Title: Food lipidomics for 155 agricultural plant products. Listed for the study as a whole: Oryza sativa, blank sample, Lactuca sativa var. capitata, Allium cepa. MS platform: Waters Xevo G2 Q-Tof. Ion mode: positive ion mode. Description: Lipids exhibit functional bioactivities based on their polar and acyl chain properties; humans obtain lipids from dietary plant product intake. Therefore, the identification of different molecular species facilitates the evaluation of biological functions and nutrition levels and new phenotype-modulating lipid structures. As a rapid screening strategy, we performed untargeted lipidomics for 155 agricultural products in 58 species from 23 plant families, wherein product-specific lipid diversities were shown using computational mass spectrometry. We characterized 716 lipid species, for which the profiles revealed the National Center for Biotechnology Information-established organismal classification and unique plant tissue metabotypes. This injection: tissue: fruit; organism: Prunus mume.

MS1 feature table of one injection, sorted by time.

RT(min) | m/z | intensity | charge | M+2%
6.28 | 689.4876 | 5.5e2 | - | -
6.28 | 697.6155 | 5.3e2 | - | -
6.28 | 998.7823 | 4.3e2 | - | -
6.28 | 408.4552 | 4.2e2 | - | -
6.30 | 863.6584 | 8.7e2 | - | -
6.30 | 369.3365 | 3.4e2 | - | -
6.31 | 409.4388 | 1.2e3 | - | -
6.31 | 620.5771 | 1.0e3 | - | -
6.31 | 139.1228 | 5.8e2 | - | -
6.31 | 923.7302 | 5.6e2 | - | -
6.31 | 710.4613 | 3.7e2 | - | -
6.31 | 848.6587 | 7.9e2 | - | -
6.31 | 1461.9543 | 7.5e2 | - | -
6.31 | 298.2785 | 5.1e2 | - | -
6.31 | 707.6016 | 4.2e2 | - | -
6.31 | 779.5454 | 3.7e2 | - | -
6.31 | 868.6964 | 3.5e2 | - | -
6.32 | 657.5933 | 9.1e2 | - | -
6.32 | 129.1052 | 4.7e2 | - | -
6.32 | 608.5326 | 4.4e2 | - | -
6.32 | 758.6416 | 4.1e2 | - | -
6.32 | 575.4947 | 3.4e2 | - | -
6.33 | 1032.8137 | 7.1e2 | - | -
6.33 | 409.4185 | 4.9e2 | - | -
6.33 | 169.1315 | 7.4e2 | - | -
6.33 | 786.5871 | 5.7e2 | - | -
6.33 | 924.7227 | 5.2e2 | - | -
6.33 | 279.1589 | 3.6e2 | - | -
6.33 | 909.7212 | 3.5e2 | - | -
6.33 | 724.6331 | 5.3e2 | - | -
6.33 | 680.6055 | 4.2e2 | - | -
6.34 | 884.7121 | 5.3e2 | - | -
6.34 | 1035.7313 | 3.7e2 | - | -
6.34 | 685.6195 | 3.4e2 | - | -
6.34 | 170.1293 | 1.1e3 | - | -
6.34 | 693.4493 | 3.6e2 | - | -
6.35 | 690.5130 | 8.4e2 | - | -
6.35 | 759.5736 | 7.1e2 | - | -
6.35 | 1079.7433 | 4.4e2 | - | -
6.35 | 999.7768 | 4.3e2 | - | -
6.35 | 689.4965 | 4.1e2 | - | -
6.35 | 630.5471 | 3.6e2 | - | -
6.35 | 779.5369 | 3.4e2 | - | -
6.35 | 757.5600 | 9.7e2 | - | -
6.35 | 874.5694 | 6.8e2 | - | -
6.35 | 171.1494 | 6.5e2 | - | -
6.35 | 899.6707 | 5.8e2 | - | -
6.35 | 885.7398 | 4.5e2 | - | -
6.35 | 660.5996 | 3.8e2 | - | -
6.36 | 588.5304 | 7.1e2 | - | -
6.36 | 1036.8150 | 6.2e2 | - | -
6.36 | 603.5542 | 4.4e2 | - | -
6.36 | 538.5185 | 4.2e2 | - | -
6.36 | 207.1584 | 3.5e2 | - | -
6.37 | 713.6729 | 1.4e3 | 1 | -
6.37 | 602.5389 | 1.3e3 | - | -
6.37 | 588.5388 | 6.1e2 | - | -
6.37 | 648.5609 | 4.7e2 | - | -
6.37 | 784.5955 | 4.2e2 | - | -
6.37 | 139.1268 | 3.3e2 | - | -
6.37 | 601.5302 | 1.1e3 | - | -
6.37 | 632.5895 | 1.1e3 | - | -
6.37 | 898.6976 | 1.0e3 | 1 | -
6.37 | 767.5956 | 8.3e2 | - | -
6.37 | 858.7276 | 7.7e2 | - | -
6.37 | 897.7099 | 7.2e2 | - | -
6.37 | 595.5581 | 6.8e2 | - | -
6.37 | 1079.7744 | 6.7e2 | 1 | -
6.38 | 924.7252 | 1.0e3 | 1 | -
6.39 | 848.6509 | 6.5e2 | 1 | -
6.39 | 926.7457 | 4.8e2 | - | -
6.39 | 1058.8313 | 3.4e2 | - | -
6.40 | 147.9344 | 1.0e3 | - | -
6.40 | 923.7228 | 1.0e3 | - | -
6.40 | 1027.8106 | 6.4e2 | - | -
6.40 | 886.7314 | 4.8e2 | - | -
6.40 | 882.7309 | 4.2e2 | - | -
6.42 | 1057.8084 | 7.6e2 | - | -
6.42 | 392.2845 | 6.9e2 | - | -
6.42 | 834.2358 | 6.6e2 | - | -
6.42 | 780.5301 | 5.1e2 | - | -
6.42 | 925.7545 | 4.7e2 | - | -
6.42 | 111.0936 | 4.4e2 | - | -
6.43 | 786.5948 | 3.3e2 | - | -
6.43 | 757.5737 | 8.9e2 | - | -
6.43 | 690.4999 | 7.9e2 | 1 | -
6.43 | 1052.8343 | 5.7e2 | - | -
6.43 | 610.5660 | 4.4e2 | - | -
6.43 | 167.0383 | 3.6e2 | - | -
6.43 | 779.6640 | 3.3e2 | - | -
6.44 | 694.6633 | 1.3e3 | - | -
6.44 | 439.3555 | 1.1e3 | - | -
6.44 | 848.6560 | 5.6e2 | - | -
6.44 | 863.6641 | 5.0e2 | - | -
6.44 | 910.7152 | 4.6e2 | - | -
6.44 | 710.6404 | 4.3e2 | - | -
6.45 | 750.6437 | 8.6e2 | - | -
6.45 | 1462.9688 | 6.6e2 | - | -
6.45 | 167.0341 | 5.1e2 | - | -
6.45 | 125.1073 | 4.9e2 | - | -
